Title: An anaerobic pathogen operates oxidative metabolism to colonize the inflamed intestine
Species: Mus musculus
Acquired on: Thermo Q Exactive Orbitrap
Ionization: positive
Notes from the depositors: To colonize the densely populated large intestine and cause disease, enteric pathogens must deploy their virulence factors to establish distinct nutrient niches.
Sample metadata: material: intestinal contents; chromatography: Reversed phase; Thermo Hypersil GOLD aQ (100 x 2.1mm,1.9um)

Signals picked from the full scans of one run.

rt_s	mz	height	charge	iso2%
1532	118.0862	2.4e6	-	-
1532	110.0200	1.8e6	-	-
1533	84.0812	7.5e6	1	-
1534	118.0862	2.4e6	-	-
1534	182.9853	1.7e6	-	-
1534	113.9636	1.5e6	-	-
1535	98.5122	2.5e6	-	-
1535	84.0812	7.8e6	-	-
1536	83.0609	1.1e6	-	-
1536	84.0812	7.3e6	-	-
1537	84.0812	7.8e6	-	-
1537	110.0200	1.8e6	-	-
1538	98.5122	2.4e6	-	-
1538	84.0812	7.8e6	1	-
1539	141.9587	1.2e6	-	-
1540	113.9636	1.7e6	-	-
1540	110.0200	1.7e6	-	-
1541	118.0862	2.3e6	-	-
1541	84.0812	8.3e6	1	-
1541	83.0609	1.1e6	-	-
1542	118.0862	2.4e6	-	-
1543	110.0200	1.6e6	-	-
1544	84.0812	7.9e6	1	-
1544	118.0862	2.4e6	-	-
1545	98.5122	2.5e6	-	-
1545	84.0812	8.4e6	-	-
1545	83.0609	1.1e6	-	-
1547	84.0813	7.3e6	-	-
1547	113.9636	1.6e6	-	-
1547	141.9587	1.1e6	-	-
1548	84.0812	8.4e6	-	-
1548	118.0862	2.3e6	-	-
1548	113.9636	1.6e6	-	-
1548	158.9614	1.6e6	-	-
1548	98.5122	2.4e6	-	-
1550	84.0812	7.9e6	-	-
1551	84.0813	7.4e6	-	-
1551	84.0812	7.9e6	1	-
1551	118.0862	2.4e6	-	-
1552	84.0812	8.7e6	1	-
1552	118.0862	2.5e6	1	-
1554	84.0812	7.9e6	-	-
1555	118.0862	2.4e6	-	-
1555	113.9636	1.5e6	-	-
1555	98.5122	2.2e6	-	-
1556	118.0861	2.4e6	-	-
1557	83.0609	1.0e6	-	-
1557	84.0812	8.3e6	-	-
1557	118.0862	2.5e6	-	-
1559	84.0812	8.4e6	-	-
1560	118.0861	2.4e6	-	-
1560	113.9636	1.3e6	-	-
1560	84.0812	8.4e6	-	-
1561	118.0861	2.5e6	-	-
1561	83.0609	9.9e5	-	-
1563	118.0862	2.5e6	-	-
1563	98.5122	1.8e6	-	-
1563	84.0813	8.0e6	-	-
1564	84.0812	8.6e6	-	-
1564	118.0862	2.4e6	-	-
1565	84.0812	8.7e6	-	-
1565	118.0862	2.5e6	-	-
1566	113.9636	1.3e6	-	-
1567	84.0812	8.9e6	-	-
1567	98.5122	1.8e6	-	-
1568	84.0812	8.0e6	1	-
1568	84.0812	8.8e6	1	-
1568	83.0609	9.2e5	-	-
1568	110.0200	9.1e5	-	-
1569	98.5122	1.7e6	-	-
1569	141.9587	8.8e5	-	-
1569	113.9637	1.3e6	-	-
1570	118.0862	2.4e6	-	-
1571	84.0812	8.1e6	-	-
1571	118.0862	2.6e6	-	-
1572	84.0812	7.9e6	-	-
1572	98.5122	1.7e6	-	-
1573	118.0862	2.6e6	-	-
1574	83.0609	8.6e5	1	-
1576	118.0862	2.6e6	-	-
1576	98.5122	1.8e6	-	-
1576	84.0812	8.3e6	1	-
1576	182.9853	1.0e6	-	-
1578	98.5122	1.8e6	1	-
1578	84.0812	8.3e6	-	-
1579	84.0812	8.0e6	-	-
1579	98.5122	1.7e6	-	-
1579	83.0609	8.2e5	-	-
1579	182.9853	9.7e5	-	-
1579	84.0812	8.1e6	-	-
1580	84.0812	8.1e6	-	-
1580	98.5122	1.8e6	-	-
1582	113.9637	1.3e6	-	-
1582	141.9587	9.7e5	-	-
1583	98.5122	1.6e6	-	-
1583	182.9853	1.0e6	-	-
1583	84.0812	7.8e6	-	-
1584	98.5122	1.6e6	-	-
1584	113.9637	1.2e6	-	-
1584	141.9587	9.2e5	-	-
1585	84.0812	7.7e6	-	-
1585	98.5122	1.7e6	-	-
1588	182.9853	9.5e5	-	-
1588	84.0812	8.3e6	-	-
1589	113.9637	1.2e6	-	-
1589	113.9637	1.2e6	-	-
1590	113.9637	1.2e6	-	-
1591	84.0812	8.1e6	-	-
1591	141.9587	1.0e6	-	-
1592	118.0862	2.7e6	-	-
1592	182.9853	1.0e6	-	-
1592	84.0812	7.5e6	-	-
1593	118.0862	2.5e6	-	-
1593	98.5123	1.6e6	-	-
1594	118.0862	2.7e6	-	-
1594	113.9637	1.3e6	-	-
1595	118.0862	2.6e6	-	-
1595	113.9637	1.3e6	-	-
1595	141.9587	1.0e6	-	-
1595	98.5122	1.9e6	-	-
1596	84.0812	7.6e6	1	-
1597	84.0813	7.2e6	1	-
1597	118.0862	2.6e6	-	-
1597	98.5122	1.7e6	-	-
1598	98.5122	1.7e6	-	-
1598	84.0812	7.5e6	-	-
1599	84.0812	7.0e6	-	-
1600	84.0812	7.0e6	-	-
1601	98.5122	1.9e6	-	-
1601	113.9637	1.3e6	-	-
1601	141.9587	1.1e6	-	-
1602	141.9587	1.2e6	-	-
1602	84.0812	6.5e6	-	-
1603	118.0862	2.5e6	-	-
1603	158.9614	1.3e6	-	-
1603	113.9637	1.9e6	-	-
1604	141.9587	1.6e6	-	-
1604	182.9853	1.5e6	-	-
1604	98.5122	3.2e6	1	-
1604	84.0812	6.8e6	-	-
1605	118.0862	2.8e6	-	-
1605	98.5122	2.2e6	-	-
1606	84.0812	6.3e6	-	-
1606	113.9637	1.1e6	-	-
1607	84.0812	6.7e6	1	-
1608	113.9636	1.1e6	-	-
1608	118.0862	2.9e6	-	-
1608	141.9587	1.0e6	-	-
1608	113.9636	1.1e6	-	-
1609	84.0812	6.3e6	-	-
1609	98.5122	1.6e6	-	-
1611	84.0812	6.0e6	1	-
1611	98.5122	1.5e6	-	-
1612	141.9587	1.2e6	-	-
1612	118.0862	2.8e6	-	-
1612	98.5122	1.8e6	-	-
1612	113.9637	1.4e6	-	-
1613	84.0812	6.4e6	-	-
1615	158.9614	1.3e6	-	-
1615	84.0812	6.2e6	1	-
1616	118.0861	2.7e6	-	-
1617	84.0812	5.9e6	-	-
1617	98.5123	1.5e6	-	-
1617	113.9636	1.2e6	-	-
1617	118.0861	2.7e6	-	-
1618	84.0812	5.8e6	1	-
1618	84.0812	5.7e6	1	-
1619	84.0812	5.9e6	-	-
1619	113.9636	1.3e6	-	-
1620	98.5122	4.7e6	-	-
1620	141.9587	3.2e6	1	-
1620	182.9852	2.5e6	1	-
1620	89.5071	9.3e5	-	-
1620	159.9692	8.5e5	1	-
1621	84.0812	5.8e6	-	-
1621	199.9753	9.6e5	1	-
1621	98.5122	4.0e6	-	-
1621	113.9636	3.3e6	-	-
1622	98.5122	3.6e6	-	-
1622	84.0813	6.1e6	1	-
1622	158.9614	1.3e6	-	-
1623	141.9587	2.3e6	-	-
1623	84.0812	5.8e6	-	-
1624	141.9587	1.9e6	-	-
1625	84.0812	5.8e6	-	-
1626	84.0812	6.2e6	-	-
1626	118.0861	2.8e6	-	-
1627	158.9614	1.2e6	-	-
1628	84.0812	6.4e6	-	-
1629	84.0812	6.5e6	-	-
1629	158.9614	1.2e6	-	-
1630	98.5122	1.9e6	-	-
1630	84.0812	6.4e6	-	-
1631	141.9587	1.5e6	-	-
1631	113.9636	1.3e6	-	-
1632	84.0813	5.9e6	-	-
1632	113.9637	1.3e6	-	-
1632	84.0812	5.5e6	-	-
1633	158.9614	1.2e6	-	-
1633	113.9636	1.4e6	-	-
